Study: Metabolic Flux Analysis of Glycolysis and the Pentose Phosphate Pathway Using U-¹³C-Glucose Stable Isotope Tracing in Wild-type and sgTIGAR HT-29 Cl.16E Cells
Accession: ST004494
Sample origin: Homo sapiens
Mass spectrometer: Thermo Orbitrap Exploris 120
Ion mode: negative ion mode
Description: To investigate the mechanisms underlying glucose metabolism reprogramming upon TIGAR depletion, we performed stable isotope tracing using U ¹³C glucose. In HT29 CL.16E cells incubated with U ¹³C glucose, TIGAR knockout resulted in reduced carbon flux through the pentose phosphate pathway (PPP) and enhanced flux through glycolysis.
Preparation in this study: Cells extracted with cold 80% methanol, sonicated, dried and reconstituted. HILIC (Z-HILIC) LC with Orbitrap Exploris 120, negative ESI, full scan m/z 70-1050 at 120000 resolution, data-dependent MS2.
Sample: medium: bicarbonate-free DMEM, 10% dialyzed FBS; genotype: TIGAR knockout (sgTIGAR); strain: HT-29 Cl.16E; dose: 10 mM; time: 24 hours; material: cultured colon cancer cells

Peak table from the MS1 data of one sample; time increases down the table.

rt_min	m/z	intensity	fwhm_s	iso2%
0.36	492.0459	1.7e6	1	-
0.36	116.9286	1.4e6	3	-
0.36	719.2424	1.4e6	1	96
0.36	498.3471	1.3e6	2	-
0.36	497.3440	1.0e6	2	-
0.36	765.2636	9.1e5	2	-
0.36	713.3214	9.0e5	1	-
0.36	297.3112	8.9e5	2	-
0.36	337.2055	8.5e5	2	-
0.36	745.5023	6.8e5	3	-
0.36	697.4683	6.7e5	2	-
0.36	751.5225	6.5e5	3	-
0.36	481.2992	5.7e5	2	-
0.36	368.9766	5.4e5	2	-
0.36	507.2881	4.8e5	2	-
0.36	285.0534	4.5e5	2	-
0.36	779.5546	4.5e5	4	-
0.36	368.2418	4.4e5	2	-
0.36	73.0295	4.2e5	42	-
0.36	375.2412	3.7e5	2	-
0.36	101.0608	3.3e5	6	-
0.37	338.2395	1.6e6	3	-
0.37	505.3706	1.4e6	1	-
0.37	613.5413	1.3e6	2	-
0.37	134.8947	1.2e6	2	-
0.37	299.3179	1.1e6	2	-
0.37	669.4367	1.1e6	2	-
0.37	299.3090	1.0e6	2	-
0.37	381.2315	9.1e5	2	-
0.37	487.0514	8.7e5	1	-
0.37	350.1255	8.1e5	1	-
0.37	767.2605	7.7e5	2	-
0.37	301.3246	7.6e5	4	-
0.37	295.3045	6.7e5	2	-
0.37	307.2642	4.7e5	3	-
0.37	167.1441	4.7e5	3	-
0.37	121.2702	4.5e5	2	-
0.37	420.1451	3.8e5	2	-
0.37	338.1247	3.7e5	2	-
0.37	79.0366	2.8e5	1	-
0.37	239.0597	2.0e6	4	-
0.37	201.0710	2.0e6	2	-
0.37	630.4851	1.8e6	2	-
0.37	585.5100	1.6e6	2	-
0.37	224.0280	1.6e6	2	-
0.37	737.2321	1.5e6	2	61
0.37	685.2895	1.5e6	2	-
0.37	347.2035	1.3e6	2	-
0.37	658.5167	1.3e6	2	-
0.37	297.3023	1.1e6	3	-
0.37	295.2957	1.1e6	2	-
0.37	309.2800	9.6e5	3	-
0.37	353.2002	8.9e5	2	-
0.37	729.2962	8.7e5	2	-
0.37	225.0252	8.4e5	4	-
0.37	277.1809	6.1e5	2	-
0.37	349.2054	5.9e5	2	-
0.37	240.0593	5.7e5	2	-
0.37	353.2099	5.6e5	4	-
0.37	561.4867	5.4e5	1	-
0.37	606.9170	4.9e5	4	-
0.37	78.8146	4.7e5	2	-
0.37	298.0721	3.5e5	4	-
0.38	751.2476	2.0e6	2	59
0.38	845.6107	1.2e6	6	-
0.38	656.5008	8.0e5	2	-
0.38	75.7000	7.0e5	2	-
0.38	395.2439	6.6e5	3	-
0.38	861.6635	6.0e5	3	-
0.38	533.4552	5.7e5	2	-
0.38	75.9219	4.6e5	2	-
0.38	705.2962	4.0e5	3	-
0.38	346.2071	3.8e5	2	-
0.38	75.8118	3.0e5	2	-
0.38	847.6172	1.7e6	3	30
0.38	157.0239	1.7e6	1	-
0.38	267.2732	1.5e6	2	-
0.38	271.2866	1.4e6	4	-
0.38	289.0870	1.3e6	2	-
0.38	328.2364	9.1e5	2	-
0.38	679.2807	9.0e5	2	-
0.38	266.1473	7.7e5	3	-
0.38	773.5328	6.7e5	3	-
0.38	277.2173	6.4e5	4	-
0.38	268.2766	5.1e5	3	-
0.38	299.1492	5.0e5	4	-
0.38	224.0316	4.7e5	5	-
0.38	149.0608	4.7e5	4	-
0.39	818.5915	1.5e6	6	-
0.39	309.1742	1.3e6	2	-
0.39	299.2017	1.2e6	3	-
0.39	200.0120	1.2e6	1	-
0.39	184.9843	1.1e6	1	-
0.39	91.0301	8.7e5	1	-
0.39	90.0098	8.1e5	1	-
0.39	863.6704	7.9e5	2	-
0.39	269.2710	7.1e5	3	-
0.39	158.0611	7.0e5	1	-
0.39	166.0509	6.0e5	1	-
0.39	800.5851	6.0e5	5	-
0.39	655.2624	5.2e5	2	-
0.39	296.2989	5.2e5	2	-
0.39	341.2695	4.7e5	3	-
0.39	340.2099	4.4e5	4	-
0.39	830.6242	1.1e6	7	-
0.39	267.2643	8.6e5	3	-
0.39	836.6440	8.5e5	6	-
0.39	653.2651	7.4e5	2	-
0.39	828.6153	6.0e5	6	-
0.39	778.5838	5.3e5	6	-
0.39	372.2754	5.3e5	4	-
0.40	831.6265	1.3e6	6	-
0.40	789.5482	8.2e5	3	-
0.40	302.2207	7.7e5	3	-
0.40	815.6394	5.3e5	4	-
0.40	842.5916	4.8e5	5	-
0.40	772.5282	4.7e5	2	-
0.40	865.6772	4.4e5	6	-
0.40	748.5502	3.9e5	5	-
0.40	850.5960	3.5e5	4	-
0.40	183.0119	3.1e5	2	-
0.40	817.5798	1.6e6	7	-
0.40	165.0409	1.5e6	1	-
0.40	829.6200	7.8e5	4	-
0.40	239.2419	7.6e5	2	-
0.40	242.2207	7.5e5	4	-
0.40	238.0721	7.2e5	2	-
0.40	774.5434	5.9e5	3	-
0.40	862.6670	5.8e5	2	-
0.40	149.0096	5.6e5	1	-
0.40	765.5415	4.7e5	5	-
0.40	762.5657	4.0e5	2	-
0.40	251.2016	3.3e5	2	-
0.40	832.6298	1.7e6	5	-
0.40	722.5138	1.7e6	3	-
0.40	356.2628	1.6e6	4	-
0.40	357.1496	1.6e6	4	-
0.40	793.5708	1.6e6	6	-
0.40	776.5794	1.5e6	5	-
0.40	748.5292	1.4e6	3	24
0.40	819.6553	1.1e6	6	-
0.40	817.6469	7.7e5	6	-
0.40	763.5697	6.9e5	3	86
0.40	422.3275	6.7e5	3	-
0.40	309.2048	5.5e5	3	-
0.40	864.6740	4.6e5	2	-
0.40	239.2017	4.5e5	2	-
0.40	445.1867	4.3e5	1	-
0.40	764.5438	4.3e5	3	-
0.40	321.2200	4.2e5	2	-
0.40	300.2050	3.7e5	2	-
0.40	237.1167	3.6e5	2	-
0.40	740.5233	3.3e5	3	-
0.40	773.5666	3.0e5	4	-
0.40	309.1531	2.9e5	2	-
0.40	335.2207	2.7e5	3	-
0.40	778.5598	1.9e5	4	-
0.41	213.1860	1.6e6	3	-
0.41	779.5868	1.6e6	4	26
0.41	802.5969	1.5e6	6	-
0.41	804.6060	1.5e6	6	-
0.41	834.6368	1.5e6	5	-
0.41	788.5446	1.4e6	5	-
0.41	821.6641	1.3e6	6	102
0.41	764.5225	1.1e6	5	-
0.41	791.6273	1.0e6	4	88
0.41	762.5076	1.0e6	4	-
0.41	241.2486	6.6e5	3	-
0.41	847.6797	6.1e5	5	107
0.41	795.6437	5.6e5	5	-
0.41	283.1105	5.5e5	2	-
0.41	788.5235	5.3e5	1	-
0.41	766.5404	5.1e5	4	-
0.41	299.0264	4.9e5	2	-
0.41	283.2279	4.8e5	3	-
0.41	742.5395	4.3e5	5	-
0.41	737.5552	4.3e5	2	-
0.41	845.6736	4.0e5	4	-
0.41	343.2277	3.8e5	2	-
0.41	788.6167	3.7e5	4	-
0.41	866.5910	3.2e5	3	-
0.41	313.2749	3.1e5	3	-
0.41	741.5768	2.9e5	4	-
0.41	813.6344	2.5e5	3	-
0.41	797.6549	2.3e5	3	-
0.41	354.2471	1.4e6	3	-
0.41	803.5996	1.4e6	6	-
0.41	777.5807	1.2e6	6	-
0.41	349.1445	6.5e5	6	-
0.41	822.5991	4.7e5	5	-
0.41	736.4928	4.1e5	3	-
0.41	738.5072	3.8e5	2	-
0.41	339.1815	3.5e5	2	-
0.41	827.6136	3.2e5	2	-
0.41	257.1395	2.8e5	5	-
0.41	120.0316	2.1e5	66	-
0.42	195.1390	1.8e6	2	-
0.42	239.1289	1.0e6	2	-
0.42	225.1860	9.6e5	2	-
0.42	837.6501	9.3e5	6	-
0.42	217.9765	7.9e5	1	-
0.42	820.6602	6.6e5	6	-
0.42	293.2122	4.1e5	2	-
0.42	341.2753	3.9e5	3	-
0.42	197.0204	3.5e5	2	-
0.42	772.5632	2.9e5	3	-
0.42	776.5434	2.6e5	3	-
0.42	700.5276	2.4e5	2	-
0.42	340.2717	2.0e5	3	-
0.42	295.2280	9.7e5	4	-
0.42	144.0455	9.4e5	1	-
0.42	135.0452	8.0e5	2	-
0.42	234.9837	5.4e5	1	-
0.42	343.2504	5.1e5	4	-
0.42	319.2279	4.8e5	4	-
0.42	357.2660	4.5e5	3	-
0.42	223.1340	4.5e5	3	-
0.42	816.6438	4.3e5	5	-
0.42	300.2625	3.7e5	4	-
0.42	351.1237	3.7e5	2	-
0.42	239.2330	3.1e5	3	-
0.42	725.5231	2.6e5	3	-
0.42	802.5659	2.5e5	3	-
0.42	214.1894	2.5e5	2	-
0.42	281.1733	2.4e5	2	-
0.42	730.5613	1.9e5	2	-
0.42	843.6672	1.9e5	4	-
0.43	168.9894	8.8e5	40	-
0.43	774.5672	8.7e5	5	-
0.43	121.0293	8.5e5	1	-
0.43	714.5080	7.2e5	4	-
0.43	151.0401	6.5e5	1	-
0.43	285.2436	6.0e5	3	-
0.43	789.6198	5.4e5	5	-
0.43	248.9733	4.4e5	2	-
0.43	343.2817	3.8e5	2	-
0.43	207.1390	3.6e5	4	-
0.43	255.1967	3.5e5	3	-
0.43	298.1297	3.3e5	3	-
0.43	362.2912	3.1e5	4	-
0.43	698.5136	2.9e5	3	-
0.43	211.2106	2.8e5	2	-
0.43	209.2039	2.7e5	2	-
0.43	257.2122	2.7e5	4	-
0.43	743.5422	2.5e5	2	-
0.43	326.2701	2.5e5	3	-
0.43	350.2159	1.9e5	2	-
0.43	224.0564	1.1e6	2	-
0.43	762.5291	7.5e5	5	-
0.43	775.5718	7.1e5	5	-
0.43	810.6274	6.0e5	5	-
0.43	825.6775	4.6e5	5	-
0.43	314.2160	3.9e5	3	-
0.43	838.6545	3.1e5	5	-
0.43	317.2123	3.0e5	3	-
0.43	209.0853	2.8e5	1	-
0.43	388.2705	2.7e5	3	-
0.43	267.1966	2.4e5	2	-
0.43	273.1344	2.3e5	2	-
0.43	765.6102	2.2e5	3	-
0.44	94.0047	5.7e5	1	-
0.44	285.1343	2.5e5	4	-
0.44	185.1547	1.8e6	1	-
0.44	197.1547	5.5e5	5	-
0.44	311.2228	4.9e5	4	-
0.44	314.1035	2.1e5	2	-
0.44	373.1446	2.0e5	3	-
0.45	225.0720	2.9e5	1	-
0.45	181.0771	2.5e5	1	-
0.45	287.1428	2.4e5	1	-
0.45	413.2092	2.4e5	4	-
0.45	243.1602	1.9e5	3	-
0.45	167.0615	2.5e5	2	-
0.45	84.9906	3.2e5	1	-
0.46	277.1445	1.1e6	2	-
0.46	230.9969	1.0e6	1	-
0.46	183.1390	3.7e5	3	-
0.46	241.1809	3.6e5	3	-
0.46	179.1659	1.9e5	1	-
0.46	251.1653	8.3e5	2	-
0.46	313.2385	4.5e5	6	-
0.46	181.1726	2.9e5	2	-
0.47	183.0047	1.4e6	1	-
0.47	759.5659	5.7e5	6	-
0.47	182.0095	3.3e5	1	-
0.47	201.0246	2.6e5	5	-
0.47	241.0731	1.5e6	2	-
0.47	761.5817	6.5e5	5	-
0.47	253.1234	3.2e5	2	-
0.47	227.1653	2.8e5	3	-
0.48	608.3570	1.1e6	5	14
0.48	162.9824	9.7e5	1	-
0.48	273.1272	9.6e5	5	-
0.48	93.0094	9.5e5	2	-
0.48	371.0595	2.2e5	2	-
0.48	295.1340	6.6e5	3	-
0.48	220.1468	3.0e5	2	-
0.48	255.1238	2.6e5	3	-
0.48	582.3421	2.0e5	6	-
0.49	141.0170	1.7e6	1	-
0.49	221.1547	1.1e6	2	-
0.49	135.0452	4.5e5	1	-
0.49	169.1234	3.6e5	2	-
0.49	378.1533	3.0e5	2	-
0.49	760.5690	2.8e5	6	-
0.49	243.1966	2.5e5	5	-
0.49	733.5508	2.4e5	6	-
0.49	375.1788	2.4e5	2	-
0.49	283.1915	3.8e5	4	-
0.49	239.1263	9.0e5	2	-
0.49	225.0076	5.2e5	2	-
0.49	309.1706	4.5e5	4	-
0.49	315.2541	2.6e5	5	-
0.49	98.9491	2.3e5	2	-
0.50	580.3257	6.7e5	5	-
0.50	237.1860	3.2e5	2	-
0.50	762.5850	3.1e5	6	-
0.50	281.1759	2.6e5	3	-
0.50	414.2134	5.0e5	3	-
0.50	281.1184	2.2e5	2	-
0.51	213.1496	4.6e5	2	-
0.51	557.3008	1.9e5	5	-
0.51	555.2823	4.1e5	4	-
0.52	556.2865	7.4e5	4	-
0.52	172.0404	5.2e5	1	-
0.52	558.3030	4.2e5	4	-
0.52	507.2923	3.9e5	4	-
0.52	145.0407	2.6e5	1	-
0.52	159.0564	2.0e5	1	-
0.52	269.1395	1.3e6	2	-
0.52	552.2733	1.3e6	4	-
0.52	121.0408	2.4e5	1	-
0.52	93.0458	2.1e5	1	-
0.53	72.9931	3.4e5	3	-
0.53	225.1496	3.3e5	3	-
0.53	297.1133	3.2e5	2	-
0.53	203.0020	2.8e5	1	-
0.53	528.2734	1.8e6	4	29
0.53	270.2075	3.7e5	2	-
0.53	285.2071	3.6e5	4	-
0.53	226.0179	2.6e5	1	-
0.53	530.2898	2.4e5	4	-
0.53	153.8686	2.3e5	3	-
0.53	273.1342	2.1e5	3	-
0.53	557.2884	1.9e5	4	-
0.53	244.1377	1.9e5	2	-
0.54	329.2335	5.4e5	3	-
0.54	129.0557	3.9e5	2	-
0.54	199.1340	3.4e5	2	-
0.54	300.0878	2.5e5	1	-
0.54	526.2576	1.7e6	3	-
0.54	506.2888	1.2e6	4	-
0.54	134.8947	7.8e5	3	-
0.54	835.5346	6.4e5	2	38
0.54	532.2867	6.3e5	4	-
0.54	492.3461	5.7e5	5	-
0.54	531.2836	3.9e5	4	-
0.54	759.5015	3.8e5	3	-
0.54	563.3467	3.3e5	2	-
0.54	215.1652	3.3e5	2	-
0.54	583.3361	2.9e5	3	-
0.54	662.3653	2.2e5	2	-
0.54	515.3087	2.1e5	2	-
0.54	267.1027	2.1e5	1	-
0.54	886.5462	2.0e5	3	-
0.54	367.1550	2.0e5	2	-
0.54	790.5425	1.9e5	3	-
0.54	582.3790	1.4e6	2	-
0.54	478.2575	8.6e5	2	-
0.54	628.3625	6.5e5	2	-
0.54	297.1344	6.4e5	2	-
0.54	626.3463	6.3e5	2	-
0.54	506.3251	6.1e5	2	-
0.54	786.5296	5.7e5	3	-
0.54	566.3838	5.2e5	3	-
0.54	538.3516	4.7e5	4	-
0.54	760.5145	4.6e5	2	-
0.54	852.5857	4.6e5	2	-
0.54	758.4981	4.4e5	2	-
0.54	604.3625	4.1e5	2	-
0.54	864.5590	3.6e5	2	48
0.54	761.5101	3.6e5	2	-
0.54	335.1476	3.5e5	2	-
0.54	807.5033	3.4e5	2	-
0.54	287.2228	3.3e5	2	-
0.54	838.5423	3.2e5	2	39
0.54	824.5603	3.1e5	2	97
0.54	136.8917	3.0e5	3	-
0.54	504.2734	3.0e5	3	-
0.54	850.5763	3.0e5	2	-
0.54	568.3629	2.9e5	2	-
0.54	529.2668	2.9e5	3	-
0.54	256.1918	2.9e5	1	-
0.54	854.5966	2.9e5	2	51
0.54	833.5190	2.4e5	2	-
0.54	557.3206	2.2e5	2	-
0.54	775.5548	2.2e5	2	-
0.54	763.5227	2.1e5	2	-
0.54	509.2886	2.1e5	3	-
0.54	838.6062	2.0e5	2	-
